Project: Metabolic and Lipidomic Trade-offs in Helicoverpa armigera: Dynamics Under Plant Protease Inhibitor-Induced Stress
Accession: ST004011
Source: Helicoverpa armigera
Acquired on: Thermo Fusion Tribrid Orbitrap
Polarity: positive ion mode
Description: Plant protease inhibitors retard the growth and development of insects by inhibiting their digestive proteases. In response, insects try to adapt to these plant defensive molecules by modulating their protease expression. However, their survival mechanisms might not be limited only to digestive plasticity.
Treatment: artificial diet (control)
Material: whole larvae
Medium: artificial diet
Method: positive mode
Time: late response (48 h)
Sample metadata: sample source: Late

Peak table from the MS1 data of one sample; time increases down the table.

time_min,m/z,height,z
8.48,311.183,1.6e5,-
8.48,969.478,1.6e5,-
8.48,425.375,1.6e5,1
8.48,487.646,1.6e5,-
8.48,481.324,1.5e5,-
8.48,485.492,1.5e5,-
8.48,701.504,1.4e5,-
8.48,597.445,1.3e5,-
8.48,700.486,1.3e5,-
8.48,642.526,1.3e5,-
8.48,730.539,1.3e5,-
8.48,631.429,1.2e5,-
8.48,989.913,1.1e5,-
8.48,621.466,1.0e5,-
8.48,806.585,1.0e5,1
8.48,628.510,9.4e4,-
8.48,365.103,9.3e4,-
8.48,751.515,8.8e4,-
8.48,577.441,8.5e4,-
8.48,407.364,8.4e4,-
8.48,603.456,8.2e4,-
8.48,723.536,8.2e4,-
8.48,607.488,8.2e4,-
8.48,573.447,7.3e4,-
8.48,544.433,7.1e4,-
8.48,611.423,7.1e4,-
8.48,557.453,6.9e4,-
8.48,754.541,6.9e4,-
8.48,391.402,6.8e4,-
8.48,337.271,6.5e4,-
8.48,299.256,6.5e4,-
8.48,876.795,6.4e4,-
8.48,306.850,5.8e4,-
8.48,640.530,5.7e4,-
8.48,775.527,5.2e4,-
8.48,294.212,4.9e4,-
8.48,309.203,4.7e4,-
8.52,506.451,9.2e5,1
8.52,932.618,7.7e5,1
8.52,714.547,3.5e5,1
8.52,719.502,3.2e5,1
8.52,681.537,2.7e5,1
8.52,966.657,1.4e5,1
8.52,790.554,1.2e5,1
8.52,593.473,9.0e4,-
8.52,484.514,6.6e4,-
8.52,949.507,5.1e4,-
8.55,649.656,1.6e5,1
8.55,680.476,9.6e4,-
8.55,874.780,8.7e4,-
8.55,384.381,8.2e4,-
8.55,633.504,6.1e4,-
8.55,872.764,4.2e4,-
8.55,623.503,4.2e4,-
8.58,586.537,1.0e5,1
8.58,376.295,9.7e4,-
8.58,970.481,8.7e4,-
8.58,558.265,5.3e4,-
8.58,327.251,4.3e4,-
8.62,321.313,3.5e5,1
8.62,788.684,2.0e5,1
8.62,962.667,1.3e5,-
8.62,961.645,1.2e5,-
8.62,664.510,8.9e4,-
8.62,422.291,8.9e4,-
8.62,585.588,7.7e4,-
8.62,669.466,7.0e4,1
8.62,898.538,5.6e4,-
8.62,709.558,5.6e4,-
8.62,812.043,4.7e4,-
8.62,383.328,4.7e4,-
8.62,274.272,4.6e4,-
8.65,766.702,6.1e5,1
8.65,955.563,5.2e5,1
8.65,772.543,2.9e5,1
8.65,766.460,1.7e5,1
8.65,879.714,1.1e5,1
8.65,303.302,7.2e4,-
8.65,322.308,7.0e4,-
8.65,451.351,5.5e4,-
8.65,429.086,5.4e4,-
8.65,606.468,5.0e4,-
8.65,1007.576,4.7e4,-
8.68,395.364,4.0e5,1
8.68,584.484,1.4e5,1
8.68,580.430,9.5e4,1
8.68,485.492,7.3e4,-
8.68,730.497,6.7e4,-
8.68,789.528,6.4e4,2
8.68,702.209,5.4e4,-
8.68,746.004,5.0e4,-
8.71,673.497,6.3e5,1
8.71,707.552,6.1e5,1
8.71,668.542,3.7e5,1
8.71,768.507,3.5e5,1
8.71,927.527,2.7e5,1
8.71,510.484,1.9e5,-
8.71,431.193,1.6e5,-
8.71,635.495,1.3e5,1
8.71,944.552,9.3e4,-
